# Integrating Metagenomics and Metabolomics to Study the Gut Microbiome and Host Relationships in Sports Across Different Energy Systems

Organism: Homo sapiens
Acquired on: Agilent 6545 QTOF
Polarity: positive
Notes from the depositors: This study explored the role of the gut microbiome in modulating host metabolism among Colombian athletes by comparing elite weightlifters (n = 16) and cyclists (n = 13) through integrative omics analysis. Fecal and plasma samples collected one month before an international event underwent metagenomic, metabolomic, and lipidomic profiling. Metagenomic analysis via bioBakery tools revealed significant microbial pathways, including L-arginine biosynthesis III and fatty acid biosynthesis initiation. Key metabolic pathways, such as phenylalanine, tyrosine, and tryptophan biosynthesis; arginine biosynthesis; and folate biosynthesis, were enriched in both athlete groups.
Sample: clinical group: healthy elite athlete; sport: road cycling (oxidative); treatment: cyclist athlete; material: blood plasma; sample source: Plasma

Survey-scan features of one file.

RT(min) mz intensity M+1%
8.40 1026.387 1.6e3 -
8.42 140.069 1.4e3 -
8.42 84.938 1.3e3 -
8.42 122.054 1.3e3 -
8.44 233.118 1.9e3 -
8.45 249.222 4.6e3 18
8.45 273.111 2.5e3 -
8.45 305.047 2.1e3 -
8.45 321.091 1.7e3 -
8.47 55.935 3.2e3 -
8.47 121.064 2.5e3 -
8.47 149.060 1.5e3 -
8.47 121.072 1.3e3 -
8.47 585.375 1.2e3 -
8.49 387.254 3.0e3 -
8.49 285.290 2.2e3 -
8.50 981.504 5.6e3 142
8.52 981.394 3.9e3 151
8.52 883.759 2.3e3 -
8.52 988.172 1.7e3 -
8.52 1079.179 1.6e3 -
8.52 959.710 1.3e3 -
8.52 102.055 1.3e3 -
8.54 981.614 6.2e3 89
8.54 365.277 3.9e3 -
8.54 357.279 3.7e3 -
8.54 1079.422 2.7e3 -
8.54 1079.553 2.4e3 -
8.54 883.559 2.4e3 -
8.54 883.655 1.8e3 -
8.55 301.285 7.8e3 -
8.55 986.222 2.9e3 174
8.55 346.009 1.8e3 -
8.55 981.779 1.5e3 -
8.55 1079.302 1.5e3 -
8.55 945.491 1.2e3 -
8.57 985.832 8.2e3 215
8.57 887.656 3.6e3 -
8.57 887.753 3.5e3 -
8.57 986.337 2.5e3 120
8.57 883.460 1.7e3 117
8.57 992.384 1.6e3 -
8.58 971.829 7.4e3 -
8.58 1093.808 7.0e3 -
8.58 972.164 5.9e3 -
8.58 887.856 2.8e3 -
8.58 986.450 2.2e3 96
8.58 986.671 1.6e3 -
8.58 1093.864 1.6e3 -
8.58 988.720 1.4e3 -
8.60 971.608 6.2e3 173
8.60 887.553 3.6e3 -
8.60 1093.496 3.3e3 -
8.60 1050.160 3.2e3 -
8.60 1093.246 2.5e3 -
8.60 982.611 2.3e3 -
8.60 1094.056 2.3e3 -
8.60 983.723 2.1e3 -
8.60 968.610 2.0e3 -
8.60 1096.430 1.6e3 -
8.60 960.602 1.2e3 -
8.62 1093.931 4.5e3 -
8.62 702.341 3.8e3 35
8.62 982.280 3.5e3 -
8.62 1088.929 3.4e3 -
8.62 881.553 3.3e3 -
8.62 985.497 3.0e3 -
8.62 882.552 2.9e3 -
8.62 1014.395 2.9e3 -
8.62 887.453 2.9e3 74
8.62 982.164 2.7e3 209
8.62 1093.369 2.6e3 -
8.62 1014.652 2.4e3 -
8.62 1093.106 2.4e3 133
8.62 992.158 2.1e3 -
8.62 977.942 2.1e3 -
8.62 147.077 2.0e3 -
8.62 968.385 2.0e3 89
8.62 997.838 2.0e3 -
8.62 1096.295 2.0e3 -
8.62 986.557 1.9e3 -
8.62 985.386 1.8e3 263
8.62 1086.985 1.8e3 -
8.62 887.042 1.8e3 86
8.62 977.716 1.8e3 -
8.62 984.004 1.8e3 156
8.62 1096.170 1.8e3 -
8.62 985.889 1.7e3 -
8.62 1014.268 1.7e3 -
8.62 944.469 1.6e3 -
8.62 981.281 1.5e3 -
8.62 1048.158 1.5e3 -
8.62 988.502 1.5e3 89
8.62 1096.047 1.5e3 -
8.62 983.831 1.5e3 167
8.62 1081.050 1.4e3 -
8.62 874.849 1.3e3 -
8.62 884.252 1.3e3 -
8.62 960.712 1.3e3 -
8.63 881.653 7.5e3 32
8.63 869.148 6.7e3 -
8.63 1092.801 6.6e3 -
8.63 882.454 4.9e3 -
8.63 985.604 4.5e3 -
8.63 1050.287 3.6e3 -
8.63 971.488 3.2e3 70
8.63 982.387 2.9e3 -
8.63 1000.270 2.7e3 -
8.63 1014.522 2.7e3 -
8.63 984.263 2.6e3 -
8.63 1071.297 2.5e3 -
8.63 869.549 2.4e3 -
8.63 1083.802 2.3e3 95
8.63 1000.738 2.3e3 -
8.63 985.488 2.2e3 -
8.63 1021.646 2.1e3 -
8.63 997.952 2.1e3 -
8.63 982.720 2.0e3 -
8.63 1090.803 2.0e3 -
8.63 1080.673 2.0e3 -
8.63 1080.426 2.0e3 78
8.63 801.867 1.9e3 -
8.63 887.245 1.9e3 -
8.63 643.791 1.9e3 -
8.63 1090.928 1.8e3 -
8.63 248.124 1.8e3 -
8.63 386.292 1.7e3 -
8.63 1092.418 1.7e3 -
8.63 869.647 1.7e3 -
8.63 887.141 1.6e3 60
8.63 815.426 1.5e3 -
8.63 977.830 1.5e3 -
8.63 978.177 1.5e3 -
8.65 965.161 7.5e3 86
8.65 869.248 6.8e3 -
8.65 416.214 6.8e3 28
8.65 882.355 5.8e3 -
8.65 965.883 5.7e3 -
8.65 868.948 5.2e3 75
8.65 471.271 4.7e3 -
8.65 1000.392 4.3e3 -
8.65 979.278 3.5e3 -
8.65 868.845 3.4e3 141
8.65 288.156 3.3e3 -
8.65 971.872 3.1e3 -
8.65 1092.545 3.1e3 -
8.65 1083.927 2.8e3 -
8.65 1000.133 2.6e3 143
8.65 971.376 2.6e3 184
8.65 87.925 2.5e3 -
8.65 963.606 2.2e3 -
8.65 984.128 2.2e3 62
8.65 1050.038 2.2e3 106
8.65 1049.909 1.9e3 156
8.65 1080.296 1.9e3 129
8.65 965.043 1.8e3 -
8.65 963.490 1.5e3 90
8.65 574.283 1.5e3 -
8.65 983.612 1.5e3 -
8.65 1099.678 1.4e3 -
8.65 971.262 1.4e3 111
8.65 1098.177 1.4e3 -
8.65 963.940 1.4e3 -
8.65 874.748 1.2e3 -
8.65 963.384 1.2e3 142
8.65 874.648 1.2e3 -
8.67 869.046 8.5e3 -
8.67 633.255 7.7e3 -
8.67 1085.552 5.0e3 -
8.67 1073.172 4.7e3 -
8.67 1089.180 4.6e3 -
8.67 585.270 4.4e3 -
8.67 1092.667 4.3e3 -
8.67 1089.429 3.9e3 -
8.67 1088.800 3.2e3 145
8.67 1050.168 3.1e3 68
8.67 968.278 2.1e3 -
8.67 967.822 2.0e3 -
8.67 1014.771 2.0e3 -
8.67 1080.550 2.0e3 -
8.67 984.053 1.9e3 108
8.67 1083.556 1.8e3 139
8.67 1083.680 1.7e3 134
8.67 801.778 1.7e3 -
8.67 968.050 1.6e3 -
8.67 984.509 1.6e3 -
8.67 1091.050 1.4e3 -
8.67 966.323 1.3e3 -
8.67 977.602 1.2e3 -
8.68 954.266 3.9e3 89
8.68 1089.052 3.7e3 125
8.68 965.994 3.6e3 -
8.68 1089.686 2.6e3 59
8.68 1000.179 2.5e3 224
8.68 1073.601 2.1e3 262
8.68 1088.680 1.9e3 -
8.68 997.724 1.8e3 -
8.68 983.499 1.2e3 -
8.70 954.154 4.4e3 126
8.70 1074.050 4.0e3 -
